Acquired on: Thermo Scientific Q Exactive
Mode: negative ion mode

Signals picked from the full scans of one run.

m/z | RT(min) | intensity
305.023 | 15.20 | 3.3e8
223.019 | 15.20 | 2.3e8
920.043 | 15.20 | 3.7e6
78.959 | 15.20 | 1.7e6
961.546 | 15.20 | 1.3e6
141.070 | 15.21 | 1.4e7
389.030 | 15.21 | 6.3e6
307.027 | 15.21 | 6.1e6
387.266 | 15.21 | 2.3e6
822.004 | 15.21 | 1.3e6
469.349 | 15.21 | 1.2e6
797.541 | 15.23 | 2.2e6
891.023 | 15.23 | 2.0e6
839.044 | 15.23 | 1.2e6
932.525 | 15.23 | 1.0e6
756.039 | 15.23 | 3.9e6
768.019 | 15.23 | 3.4e6
674.035 | 15.23 | 1.4e6
387.025 | 15.24 | 2.8e8
985.006 | 15.24 | 2.7e6
469.028 | 15.24 | 1.7e8
551.031 | 15.24 | 1.2e8
633.034 | 15.24 | 7.9e7
715.037 | 15.24 | 5.7e7
797.040 | 15.24 | 2.8e7
879.042 | 15.24 | 1.6e7
99.006 | 15.24 | 3.5e6
127.001 | 15.24 | 2.7e6
727.519 | 15.24 | 1.5e6
768.520 | 15.24 | 1.5e6
140.963 | 15.25 | 1.3e7
961.045 | 15.25 | 6.9e6
141.068 | 15.25 | 6.6e6
304.851 | 15.25 | 3.0e6
645.015 | 15.25 | 2.3e6
809.521 | 15.25 | 1.7e6
715.539 | 15.25 | 1.2e6
798.043 | 15.26 | 6.6e6
471.033 | 15.26 | 5.5e6
222.913 | 15.26 | 2.3e6
127.001 | 15.28 | 2.5e6
727.018 | 15.29 | 3.2e6
838.543 | 15.29 | 2.2e6
553.036 | 15.29 | 4.8e6
838.041 | 15.29 | 4.4e6
850.523 | 15.29 | 1.5e6
891.524 | 15.29 | 1.2e6
469.353 | 15.29 | 1.2e6
141.070 | 15.30 | 1.3e7
305.193 | 15.30 | 2.8e6
223.126 | 15.30 | 2.3e6
387.268 | 15.30 | 2.2e6
973.026 | 15.30 | 1.4e6
306.026 | 15.31 | 3.0e7
143.021 | 15.31 | 9.8e6
140.963 | 15.34 | 1.4e7
304.853 | 15.34 | 2.8e6
127.001 | 15.34 | 2.6e6
222.914 | 15.34 | 2.3e6
386.785 | 15.34 | 2.0e6
127.996 | 15.34 | 1.6e6
740.002 | 15.34 | 1.3e6
468.708 | 15.34 | 1.1e6
656.995 | 15.35 | 6.7e6
738.998 | 15.35 | 6.5e6
402.999 | 15.35 | 5.9e6
387.264 | 15.35 | 1.5e6
427.018 | 15.37 | 7.7e6
574.992 | 15.37 | 6.3e6
320.996 | 15.37 | 5.1e6
509.020 | 15.37 | 4.1e6
305.193 | 15.37 | 2.3e6
223.126 | 15.37 | 1.9e6
387.270 | 15.37 | 1.5e6
345.015 | 15.38 | 1.3e7
492.989 | 15.38 | 3.9e6
78.959 | 15.38 | 2.5e6
304.856 | 15.38 | 1.6e6
140.964 | 15.39 | 1.0e7
222.915 | 15.39 | 1.6e6
410.986 | 15.39 | 3.9e6
238.993 | 15.39 | 1.4e6
346.018 | 15.40 | 1.4e6
141.071 | 15.41 | 7.8e6
140.963 | 15.41 | 1.1e7
263.012 | 15.41 | 9.8e6
181.009 | 15.42 | 8.8e6
156.990 | 15.42 | 5.0e6
305.188 | 15.42 | 1.1e6
223.123 | 15.42 | 1.0e6
140.964 | 15.43 | 6.7e6
99.006 | 15.45 | 5.7e6
328.984 | 15.48 | 2.0e6
179.038 | 15.48 | 1.2e7
119.017 | 15.49 | 1.4e7
143.991 | 15.49 | 3.3e6
221.030 | 15.49 | 2.0e6
154.062 | 15.49 | 4.3e6
246.981 | 15.49 | 2.3e6
134.047 | 15.50 | 1.4e6
